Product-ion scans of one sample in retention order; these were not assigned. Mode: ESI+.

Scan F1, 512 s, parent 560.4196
[557.4385, 100] [558.4440, 48] [117.0891, 19] [175.1307, 18] [86.0574, 14] [115.1102, 12] [233.1709, 10] [311.2912, 8]
[173.1547, 6] [220.1584, 4] [101.0955, 4] [115.0726, 4] [292.2244, 3] [144.0984, 3] [291.2174, 3] [557.3425, 3]
[87.0435, 3] [99.0781, 3]

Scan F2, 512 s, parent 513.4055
[511.3607, 100] [89.0603, 3] [207.7867, 3] [175.1320, 2] [326.1663, 2] [233.1737, 2] [163.0737, 2] [303.3340, 2]
[311.2838, 2] [117.0854, 2] [357.1267, 2] [93.0677, 2] [115.0738, 1] [451.3690, 1] [107.0856, 1] [257.2596, 1]
[453.3301, 1] [87.0386, 1]

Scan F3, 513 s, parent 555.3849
[555.3879, 100] [117.0927, 2] [552.4891, 2] [86.0561, 2] [175.1299, 1] [553.4105, 1] [312.2972, 1] [95.0827, 1]
[89.0564, 1] [171.1228, 1] [536.4619, 1] [124.0891, 1] [220.1534, 1] [553.5375, 1] [94.0708, 1] [131.0987, 1]
[223.1318, 1] [161.1373, 1]

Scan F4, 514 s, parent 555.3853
[555.3866, 100] [552.4777, 3] [175.1312, 3] [553.3936, 2] [227.2030, 2] [117.0903, 2] [552.5118, 2] [89.0570, 2]
[202.1694, 2] [182.1307, 2] [85.1015, 1] [282.2738, 1] [535.4763, 1] [155.0590, 1] [293.1872, 1] [509.3940, 1]
[196.1138, 1] [281.3024, 1]

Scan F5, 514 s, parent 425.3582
[425.3635, 100] [423.3640, 8] [203.1418, 6] [119.0829, 5] [423.3055, 5] [133.1053, 4] [159.1163, 4] [422.2349, 4]
[404.3312, 4] [123.1170, 4] [98.9825, 4] [384.6629, 4] [275.2750, 3] [111.1140, 3] [191.1046, 3] [163.1471, 3]
[251.1850, 3] [407.3907, 3]

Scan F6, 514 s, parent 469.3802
[469.3859, 100] [467.3341, 32] [467.2532, 4] [126.0254, 3] [179.1828, 3] [138.1301, 3] [452.4119, 3] [466.5403, 2]
[131.0816, 2] [218.2001, 2] [466.3770, 2] [109.1020, 2] [257.2143, 2] [281.2285, 2] [429.3617, 2] [447.3267, 2]
[467.4924, 2] [118.9951, 2]

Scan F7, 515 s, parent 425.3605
[425.3584, 100] [423.3029, 28] [239.1519, 13] [87.0390, 9] [178.1164, 9] [283.1710, 7] [203.1695, 7] [145.0852, 7]
[198.2200, 7] [135.1067, 6] [259.2057, 6] [218.1199, 6] [229.1826, 6] [165.0899, 5] [423.3706, 5]

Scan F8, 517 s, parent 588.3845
[227.2007, 100] [588.3893, 51] [117.0898, 18] [228.1992, 15] [586.4128, 12] [585.4462, 11] [133.0854, 10] [311.2856, 10]
[585.9142, 9] [345.3526, 7] [339.3333, 6] [89.0569, 5] [199.1668, 5] [309.2748, 5] [109.0960, 4] [183.1728, 4]
[403.9658, 4] [215.1384, 4]

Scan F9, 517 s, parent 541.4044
[541.4113, 100] [283.2780, 13] [87.0428, 12] [157.1294, 8] [227.2054, 8] [259.1497, 7] [312.2922, 7] [283.2522, 7]
[204.1376, 7] [397.3792, 7] [277.1845, 6] [199.1366, 6] [97.1014, 6] [156.0984, 6] [539.4778, 5] [300.0535, 5]
[115.1098, 5] [301.1747, 5]

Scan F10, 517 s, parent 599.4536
[599.4485, 100] [227.1971, 12] [228.2024, 5] [214.1523, 4] [279.1893, 3] [173.1524, 3] [199.1652, 3] [341.3361, 3]
[87.0428, 3] [221.1406, 2] [108.0873, 2] [263.2668, 2] [137.1353, 2] [383.2818, 2] [255.1607, 2] [233.1764, 2]
[425.2963, 2] [230.1561, 2]

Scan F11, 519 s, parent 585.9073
[227.1992, 100] [585.9061, 36] [117.0905, 23] [86.0576, 19] [144.1032, 15] [229.2048, 14] [345.3545, 14] [83.0841, 12]
[525.3970, 11] [133.0876, 10] [211.1379, 10] [97.0991, 10] [233.1634, 10] [114.0672, 8] [233.1364, 8] [311.2970, 8]
[583.4160, 8] [79.0501, 8]

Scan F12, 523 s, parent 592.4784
[199.1690, 100] [227.1990, 94] [592.4835, 52] [175.1325, 21] [173.1518, 20] [117.0881, 19] [228.2014, 18] [171.1362, 18]
[115.1082, 15] [255.2354, 15] [339.3260, 12] [200.1709, 11] [233.1743, 8] [575.4528, 6] [311.2916, 5] [86.0608, 5]
[117.0543, 4] [256.2401, 4]

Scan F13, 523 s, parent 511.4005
[511.3971, 100] [508.5416, 13] [227.1987, 11] [509.5461, 10] [509.5842, 4] [282.2749, 3] [439.9424, 3] [256.2663, 3]
[89.0567, 3] [276.1167, 3] [305.0173, 3] [508.4834, 3] [134.0875, 2] [183.1747, 2] [309.2789, 2] [509.4612, 2]
[208.2216, 2] [254.2474, 2]

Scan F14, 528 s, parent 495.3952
[98.9823, 100] [267.1718, 20] [435.3640, 19] [436.3584, 16] [116.9923, 16] [493.3899, 12] [495.3991, 11] [457.3681, 8]
[150.1331, 8] [85.0998, 7] [203.0927, 7] [227.2011, 6] [476.5366, 6] [458.3494, 6] [315.2177, 6] [452.4112, 6]
[153.1252, 6] [449.3701, 6]

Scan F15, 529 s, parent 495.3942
[98.9824, 100] [435.3631, 23] [267.1705, 22] [436.3742, 16] [116.9930, 10] [89.0588, 9] [111.1203, 7] [437.3641, 7]
[447.3939, 6] [255.2297, 6] [229.0645, 5] [244.1298, 5] [267.1394, 5] [283.1707, 5] [493.2995, 4] [242.2938, 4]
[317.3199, 4] [493.8560, 4]

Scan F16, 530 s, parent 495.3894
[98.9827, 100] [267.1731, 22] [435.3607, 13] [116.9919, 12] [493.2240, 10] [109.0998, 8] [171.0186, 6] [342.2152, 6]
[111.1158, 5] [80.9715, 5] [149.1301, 4] [473.2828, 4] [458.3736, 4] [436.3767, 3] [127.1521, 3] [225.1932, 3]
[269.1880, 3] [268.1761, 3]

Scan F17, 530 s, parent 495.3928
[98.9828, 100] [267.1714, 16] [435.3541, 7] [436.3629, 6] [493.5443, 5] [116.9934, 5] [457.3425, 4] [171.0082, 4]
[493.4052, 3] [335.1981, 3] [373.3917, 3] [480.2232, 3] [87.0447, 3] [173.1290, 3] [255.2292, 3] [414.3549, 3]
[149.0576, 3] [433.2707, 3]

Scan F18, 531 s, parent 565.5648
[282.2766, 100] [310.3133, 59] [565.5716, 52] [283.2851, 25] [117.0889, 21] [175.1335, 17] [176.1304, 15] [309.3294, 15]
[517.3716, 14] [227.2029, 13] [563.3605, 13] [203.1285, 11] [229.1379, 11] [328.3560, 10] [466.6572, 10] [296.2666, 10]
[264.1102, 9] [311.2871, 9]

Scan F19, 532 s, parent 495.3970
[98.9828, 100] [435.3543, 19] [267.1698, 14] [436.3655, 9] [116.9998, 7] [153.0014, 6] [76.0167, 5] [145.1003, 5]
[81.0704, 4] [98.9318, 4] [375.3599, 4] [87.0411, 4] [387.2509, 4] [167.0646, 3] [183.0986, 3] [99.9867, 3]
[319.3322, 3] [365.1844, 3]

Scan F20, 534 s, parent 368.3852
[368.3883, 100] [366.3748, 13] [117.0904, 8] [144.1390, 7] [199.1425, 4] [228.2333, 4] [169.0789, 3] [284.1232, 3]
[191.1782, 3] [326.3284, 3] [240.2251, 3] [288.1767, 3] [282.3156, 2] [145.1383, 2]

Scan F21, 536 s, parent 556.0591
[117.0909, 100] [175.1309, 81] [233.1767, 32] [81.0327, 29] [157.1057, 27] [124.0848, 26] [115.0749, 21] [215.1438, 20]
[554.4255, 17] [554.5314, 17] [244.1639, 15] [234.1825, 12] [123.1219, 12] [291.2124, 12] [553.4003, 11] [227.2073, 11]
[414.7815, 11] [313.1949, 11]

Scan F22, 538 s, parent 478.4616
[98.9823, 100] [267.1721, 16] [435.3548, 11] [116.9915, 5] [236.2398, 4] [436.3718, 4] [237.2424, 3] [98.9580, 2]
[121.0988, 2] [80.9732, 2] [257.2131, 2] [292.2717, 2] [460.4698, 2] [109.0992, 2] [225.0914, 2] [268.1691, 2]
[309.1209, 2] [215.2534, 1]

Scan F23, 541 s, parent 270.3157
[100.9858, 100] [137.1306, 94]

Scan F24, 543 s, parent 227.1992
[227.1981, 100] [97.0964, 8] [209.1888, 5] [137.0997, 4]

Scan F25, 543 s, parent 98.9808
[98.9835, 100] [80.9723, 18]

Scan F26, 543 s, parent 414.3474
[414.3514, 100] [151.0731, 46] [191.1059, 21] [152.0835, 20] [192.1151, 13] [117.0931, 12] [177.0925, 11] [150.0567, 8]
[273.2248, 8] [149.0565, 8] [159.1049, 8] [107.0461, 7] [215.1851, 7] [134.0602, 7] [164.0800, 7] [97.0972, 6]
[175.0745, 6] [128.0711, 6]

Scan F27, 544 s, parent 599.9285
[227.1999, 100] [87.0424, 64] [175.1274, 52] [255.2270, 52] [256.2348, 52] [199.1646, 45] [597.4291, 45] [203.1239, 37]
[311.2952, 28] [233.1780, 27] [215.1466, 26] [237.1470, 25] [131.0660, 23] [596.6031, 22] [596.4380, 21] [343.7440, 21]
[285.2132, 20] [193.1550, 20]

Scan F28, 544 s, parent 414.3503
[151.0739, 100] [414.3523, 67] [191.1027, 26] [412.3583, 14] [123.0766, 14] [130.0766, 12] [205.1200, 10] [109.9097, 9]
[177.0876, 9] [203.1105, 9] [171.1342, 8] [189.1169, 8] [165.0888, 7] [221.1397, 7] [398.3345, 7] [177.1087, 7]
[109.1020, 7] [201.0917, 7]

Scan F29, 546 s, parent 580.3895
[580.3892, 100] [255.2307, 25] [273.1841, 24] [81.0317, 22] [175.1342, 18] [227.2014, 17] [564.5345, 16] [296.2537, 14]
[223.1420, 13] [133.0963, 12] [392.3711, 12] [282.2683, 11] [130.9542, 11] [310.3101, 10] [115.0759, 10] [135.1041, 10]
[312.9722, 9] [578.3629, 9]

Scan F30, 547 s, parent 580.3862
[580.3876, 100] [227.1984, 56] [255.2233, 33] [117.0890, 31] [577.9125, 20] [578.3672, 18] [175.1306, 17] [273.1816, 17]
[296.2590, 16] [256.2390, 15] [85.1025, 14] [563.5307, 14] [282.2671, 13] [578.4144, 13] [345.2049, 12] [577.4081, 12]
[244.1673, 12] [487.8342, 11]

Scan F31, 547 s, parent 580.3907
[580.3876, 100] [227.2014, 70] [578.4080, 34] [577.3979, 21] [255.2361, 21] [297.2850, 18] [175.1303, 18] [233.1759, 17]
[283.2629, 17] [282.1952, 16] [299.2960, 16] [310.3145, 16] [578.4990, 16] [117.0884, 15] [244.1576, 14] [578.5231, 14]
[279.2345, 14] [186.1251, 13]

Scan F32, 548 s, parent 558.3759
[124.0846, 100] [558.3732, 93] [98.9867, 32] [556.3917, 32] [264.2617, 30] [87.0410, 28] [116.9938, 26] [255.2440, 23]
[542.4634, 22] [262.2517, 22] [282.2815, 22] [227.1959, 21] [555.5115, 21] [284.2920, 18] [118.0930, 18] [301.1937, 18]
[123.0877, 17] [291.2169, 17]

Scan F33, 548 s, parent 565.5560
[282.2785, 100] [310.3102, 74] [311.3109, 25] [327.3359, 17] [281.2933, 14] [283.2805, 13] [299.3074, 12] [309.3301, 10]
[117.0894, 7] [146.1105, 6] [175.1308, 5] [328.3367, 5] [233.1688, 3] [563.3875, 3] [118.0906, 3] [284.2853, 2]
[282.2255, 2] [310.2673, 2]

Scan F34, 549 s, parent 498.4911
[98.9831, 100] [498.4911, 51] [480.4793, 39] [435.3569, 25] [242.2473, 23] [457.3357, 23] [95.0841, 21] [495.5713, 21]
[267.1753, 19] [256.2620, 17] [87.0391, 13] [436.3544, 12] [481.4831, 11] [270.2785, 11] [172.1381, 10] [255.2273, 10]
[480.3201, 9] [496.5725, 8]

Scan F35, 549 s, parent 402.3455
[402.3463, 100] [137.0582, 35] [177.0881, 27] [136.0484, 23] [138.0630, 23] [400.3123, 21] [151.1582, 16] [148.0569, 15]
[349.2813, 12] [400.3618, 10] [299.0042, 9] [355.1991, 9] [150.0683, 8] [195.1138, 8] [211.1437, 8] [108.0564, 7]
[400.2330, 7] [121.0626, 6]

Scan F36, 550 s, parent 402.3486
[402.3458, 100] [177.0896, 33] [138.0663, 26] [137.0560, 23] [136.0517, 11] [163.0753, 9] [191.1114, 5] [400.2220, 5]
[150.0670, 5] [159.0858, 4] [124.0504, 4] [345.2623, 4] [162.0663, 4] [157.1212, 3] [125.1296, 3] [255.2303, 3]
[123.1137, 3] [206.1288, 3]

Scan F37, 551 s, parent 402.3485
[402.3501, 100] [137.0592, 34] [138.0648, 29] [177.0886, 26] [149.0953, 6] [163.0730, 5] [193.1192, 5] [124.0514, 4]
[154.0378, 4] [107.0474, 4] [136.0517, 4] [167.1809, 4] [125.0564, 3] [137.1319, 3] [123.0404, 3] [150.0620, 3]
[400.2344, 3] [121.0512, 3]

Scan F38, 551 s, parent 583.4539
[581.4423, 100] [583.4561, 58] [581.2742, 7] [233.1704, 6] [497.8438, 5] [581.5435, 5] [117.0909, 4] [327.2888, 4]
[403.3829, 4] [580.8959, 4] [310.3079, 4] [302.7180, 4] [381.3881, 4] [299.3109, 4] [389.2405, 4] [581.6523, 4]
[146.1141, 3] [408.2755, 3]

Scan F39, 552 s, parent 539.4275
[539.4292, 100] [282.2805, 81] [537.5327, 26] [536.8686, 21] [506.4931, 17] [524.5018, 14] [522.4965, 12] [536.3671, 12]
[87.0436, 11] [215.1336, 11] [504.4971, 10] [283.2837, 10] [256.2672, 9] [222.1483, 8] [359.6544, 8] [430.3573, 8]
[537.2410, 8] [133.0832, 7]

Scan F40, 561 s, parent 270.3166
[270.3151, 100] [85.0992, 5]

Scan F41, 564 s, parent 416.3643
[416.3647, 100] [151.0743, 93] [177.0878, 22] [191.1070, 20] [150.0654, 17] [152.0802, 13] [123.0803, 10] [414.3859, 7]
[414.3044, 7] [165.0963, 6] [137.0589, 5] [205.1224, 5] [225.1920, 5] [371.0593, 5] [341.0235, 4] [387.3173, 4]
[122.0700, 4] [176.1138, 4]

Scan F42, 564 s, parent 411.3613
[411.3649, 100] [145.0995, 17] [109.0590, 16] [185.1284, 10] [313.2536, 10] [110.0591, 9] [243.1670, 9] [97.1001, 9]
[83.0835, 8] [165.0714, 8] [177.0906, 8] [299.2377, 7] [409.3803, 7] [201.1067, 7] [219.2066, 7] [345.3384, 7]
[97.0641, 7] [228.2332, 7]

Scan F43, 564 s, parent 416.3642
[416.3662, 100] [151.0737, 72] [191.1062, 20] [150.0659, 13] [177.0887, 13] [152.0782, 11] [205.1224, 8] [176.0836, 4]
[135.0763, 3] [162.0658, 3] [122.0688, 2] [219.1393, 2] [165.0882, 2] [187.1105, 2] [233.1618, 2] [397.3524, 2]
[192.1091, 2] [95.0835, 2]

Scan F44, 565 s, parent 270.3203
[227.2534, 100] [254.2872, 97]

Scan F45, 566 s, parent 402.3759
[402.3762, 100] [400.2567, 10] [145.0986, 9] [121.0996, 9] [195.1218, 8] [105.0687, 8] [215.1804, 7] [224.1772, 7]
[135.1165, 6] [243.2233, 6] [288.2472, 6] [142.1591, 6] [123.1117, 5] [197.1669, 5] [203.1769, 5] [287.1613, 5]
[236.1977, 5] [119.0849, 4]

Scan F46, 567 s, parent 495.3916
[98.9829, 100] [435.3599, 30] [267.1683, 29] [187.0323, 8] [268.1788, 7] [436.3581, 7] [493.2320, 6] [493.5692, 5]
[242.2852, 5] [221.1238, 5] [457.3413, 4] [453.3421, 4] [492.3170, 4] [116.9937, 4] [184.1702, 4] [91.0515, 3]
[135.0778, 3] [432.3539, 3]

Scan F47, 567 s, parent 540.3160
[524.5056, 100] [270.2800, 53] [282.2803, 49] [252.2658, 37] [537.5322, 34] [538.5493, 27] [240.2656, 25] [83.0829, 21]
[272.2547, 20] [271.2857, 16] [283.2884, 15] [525.5080, 14] [310.3257, 14] [286.0293, 12] [204.9695, 12] [234.1896, 12]
[254.2502, 11] [283.2647, 10]

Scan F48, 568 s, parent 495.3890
[98.9826, 100] [435.3609, 37] [267.1685, 25] [457.3426, 11] [436.3610, 10] [187.0315, 10] [97.0992, 5] [263.1824, 5]
[190.9033, 4] [493.2347, 4] [285.1771, 4] [116.9912, 4] [203.1279, 4] [97.0611, 3] [268.2413, 3] [315.1919, 3]
[454.3432, 3] [356.1808, 3]

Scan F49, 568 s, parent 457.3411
[457.3381, 100] [271.2534, 10] [97.1003, 9] [273.2558, 8] [275.1151, 8] [368.3274, 7] [399.2561, 7] [454.3269, 6]
[289.1490, 6] [314.1221, 5] [153.0067, 5] [455.3271, 5] [102.0637, 5]

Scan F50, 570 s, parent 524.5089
[264.2690, 100] [506.4959, 38] [522.5931, 19] [282.2715, 17] [265.2722, 17] [507.4932, 14] [252.2660, 10] [488.4950, 8]
[521.3192, 7] [283.2659, 5] [238.2473, 4] [278.2801, 4] [489.4894, 4] [501.3150, 4] [253.2749, 4] [81.0669, 3]
[356.8129, 3] [250.2502, 3]

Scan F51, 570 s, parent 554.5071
[264.2668, 100] [536.5070, 60] [252.2684, 46] [265.2670, 42] [537.5058, 37] [282.2737, 35] [518.4907, 34] [538.5211, 32]
[266.2832, 26] [312.2439, 22] [539.5215, 18] [137.1280, 17] [300.2902, 15] [76.9360, 13] [267.2815, 13] [124.0852, 13]
[255.2814, 13] [551.6473, 12]

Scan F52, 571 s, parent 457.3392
[457.3459, 100] [111.1199, 6] [455.2820, 6] [289.1594, 5] [454.4376, 5] [83.0823, 5] [170.0848, 5] [135.1196, 5]
[441.2888, 4] [415.2284, 4] [85.0243, 4] [419.4252, 4] [452.5088, 3] [311.1850, 3]

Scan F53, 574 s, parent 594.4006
[594.3990, 100] [310.3105, 33] [592.5167, 15] [227.1991, 12] [283.2606, 11] [329.2349, 11] [87.0481, 10] [311.3017, 10]
[229.9191, 9] [309.2737, 9] [175.1319, 9] [491.4396, 9] [279.1744, 8] [339.0334, 8] [225.0413, 8] [240.9741, 8]
[476.4554, 8] [555.4288, 7]

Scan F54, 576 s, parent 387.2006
[385.2541, 100] [385.3562, 53] [341.1752, 52] [369.3407, 45] [143.0825, 38] [372.3210, 38] [247.1706, 36] [229.1239, 33]
[124.0837, 31] [156.1624, 30] [259.2007, 26] [202.1157, 25] [241.1060, 25] [384.2050, 25] [282.3121, 24] [385.2939, 24]
[341.2062, 23] [371.2209, 21]

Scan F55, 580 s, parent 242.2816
[242.2823, 100] [85.0986, 11]

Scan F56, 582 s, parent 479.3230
[98.9830, 100] [479.3261, 99] [116.9906, 19] [435.3487, 18] [464.2891, 10] [436.3542, 9] [311.1413, 9] [242.2826, 7]
[133.0991, 7] [123.0822, 7] [113.1286, 6] [124.9356, 6] [436.3260, 6] [365.1174, 6] [153.0864, 5] [171.0292, 5]
[465.3350, 5] [421.2002, 5]

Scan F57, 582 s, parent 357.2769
[357.2740, 100] [175.1459, 19] [145.0965, 18] [142.0776, 15] [109.1008, 15] [187.1488, 14] [241.7674, 13] [119.0706, 12]
[121.1000, 12] [236.1839, 12] [355.2881, 12] [195.1430, 11] [262.1875, 11] [189.1661, 11] [339.3659, 11] [137.1318, 10]
[162.1432, 10] [161.0892, 9]

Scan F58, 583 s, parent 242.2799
[85.1020, 100] [191.1328, 67]

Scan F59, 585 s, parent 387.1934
[387.1958, 100] [385.2583, 20] [341.1855, 15] [318.9805, 10] [80.9501, 9] [213.1614, 7] [266.9421, 7] [283.1472, 6]
[299.1505, 6] [323.0205, 6] [385.2933, 6] [263.0766, 5] [343.2001, 5] [284.1514, 5]

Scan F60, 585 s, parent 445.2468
[445.2411, 100] [443.2939, 32] [443.3337, 21] [399.2289, 13] [348.2969, 10] [434.9838, 9] [403.1641, 7] [334.1122, 7]
[443.4356, 7] [224.1991, 6] [165.0888, 5] [417.3839, 5]

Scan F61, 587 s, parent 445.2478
[445.2422, 100] [443.3036, 25] [399.2344, 16] [400.2377, 15] [95.0826, 14] [367.2446, 11] [123.0652, 10] [183.0604, 9]
[374.9107, 9] [145.1049, 7] [442.3133, 5]

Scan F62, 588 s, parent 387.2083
[369.2015, 100] [385.2975, 97] [182.0826, 73] [385.2640, 70] [252.0301, 67] [341.1958, 63] [283.1510, 60]

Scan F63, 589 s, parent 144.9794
[121.9637, 100] [131.9589, 15] [144.9761, 13] [123.9667, 6]

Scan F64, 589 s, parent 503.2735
[503.2810, 100] [457.2758, 15] [501.3178, 11] [112.0819, 11] [498.7856, 8] [501.3919, 7] [154.9973, 6] [327.9554, 6]
[500.7619, 6] [300.0605, 5] [454.9667, 5] [193.1957, 5] [334.2751, 4] [370.3310, 4]

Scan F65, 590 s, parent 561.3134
[559.3803, 100] [279.2323, 29] [515.3181, 15] [124.0830, 15] [123.1135, 10] [81.0674, 10] [280.2375, 9] [282.2757, 9]
[310.3126, 7] [559.5281, 7] [457.2791, 7] [125.0780, 7] [320.2375, 6] [121.0939, 6] [137.0916, 6] [175.1076, 6]
[530.5493, 6] [97.0614, 5]

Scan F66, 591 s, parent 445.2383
[445.2389, 100] [443.2870, 39] [137.0930, 9] [423.3059, 9] [97.1013, 8] [277.1786, 8] [145.1019, 7] [443.3298, 7]
[442.3185, 6] [161.0811, 6] [443.3635, 6]

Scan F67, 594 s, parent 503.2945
[501.3099, 100] [501.3648, 78] [264.2737, 56] [501.5116, 44] [155.0697, 39] [336.9769, 36] [353.2161, 33] [266.9990, 30]
[79.0502, 28]

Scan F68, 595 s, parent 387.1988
[387.1980, 100] [385.2560, 50] [341.1917, 14] [161.0188, 8] [342.1993, 8] [372.2120, 5] [135.1179, 5] [385.1679, 5]
[380.1215, 4]

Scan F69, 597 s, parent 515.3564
[515.3552, 100] [512.5054, 17] [133.0824, 8] [283.2625, 7] [513.2939, 6] [513.5098, 5] [489.8483, 5] [512.0142, 5]
[375.0897, 4] [283.2348, 4] [427.2599, 4] [284.2681, 4] [469.3069, 4] [513.3466, 4] [217.1548, 4] [479.3201, 3]

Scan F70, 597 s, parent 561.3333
[561.3272, 100] [559.3815, 75] [264.2684, 25] [515.3198, 21] [559.5173, 16] [546.5212, 15] [558.3641, 10] [126.0742, 8]
[109.1003, 7] [93.0658, 7] [87.0426, 6] [124.0752, 6] [310.3127, 6] [308.2906, 5] [282.2776, 5] [95.0829, 5]
[229.0352, 5] [353.2181, 5]

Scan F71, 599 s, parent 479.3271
[479.3203, 100] [124.9357, 24] [98.9831, 17] [436.9974, 12] [267.1709, 12] [476.2846, 11] [392.0125, 10] [407.1629, 10]
[429.9266, 8] [463.2098, 8] [477.1652, 8] [285.1865, 7] [477.4268, 7] [354.2574, 6] [142.9429, 6]

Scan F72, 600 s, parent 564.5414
[561.3274, 100] [264.2683, 79] [547.5323, 46] [562.3246, 25] [515.3208, 25] [561.3972, 21] [299.3004, 21] [546.5187, 18]
[310.3069, 17] [282.2802, 16] [97.1009, 13] [562.5071, 13] [188.1974, 10] [265.2761, 10] [516.5170, 10] [264.2283, 10]
[92.9785, 9] [228.1603, 9]

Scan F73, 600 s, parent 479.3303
[98.9825, 100] [124.9389, 88] [311.1361, 87] [152.1115, 62] [465.4476, 46] [260.2592, 43] [142.9492, 42] [435.3694, 42]
[477.2763, 39] [435.1383, 38] [233.1524, 29] [166.0746, 28] [476.2844, 28] [283.2599, 26]

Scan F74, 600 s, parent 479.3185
[479.3232, 100] [311.1381, 18] [98.9869, 8] [312.1459, 8] [477.4158, 5] [267.1756, 4] [458.4621, 4] [116.9908, 4]
[312.1097, 4] [436.3651, 4] [227.0577, 4] [435.3649, 4] [138.9796, 3] [437.3688, 3] [477.0436, 3] [330.1531, 3]
[382.9916, 3]

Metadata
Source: Homo sapiens
Acquired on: maXis impact HD
Preparation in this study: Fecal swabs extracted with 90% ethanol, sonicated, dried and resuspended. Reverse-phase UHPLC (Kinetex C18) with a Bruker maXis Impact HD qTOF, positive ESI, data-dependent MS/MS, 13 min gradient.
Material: stool (fecal swab)
Method: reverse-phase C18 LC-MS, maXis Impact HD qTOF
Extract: 90% ethanol-water
Data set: American Gut Phase 1 - Metabolomics
Keywords: human, stool, fecal, metabolome
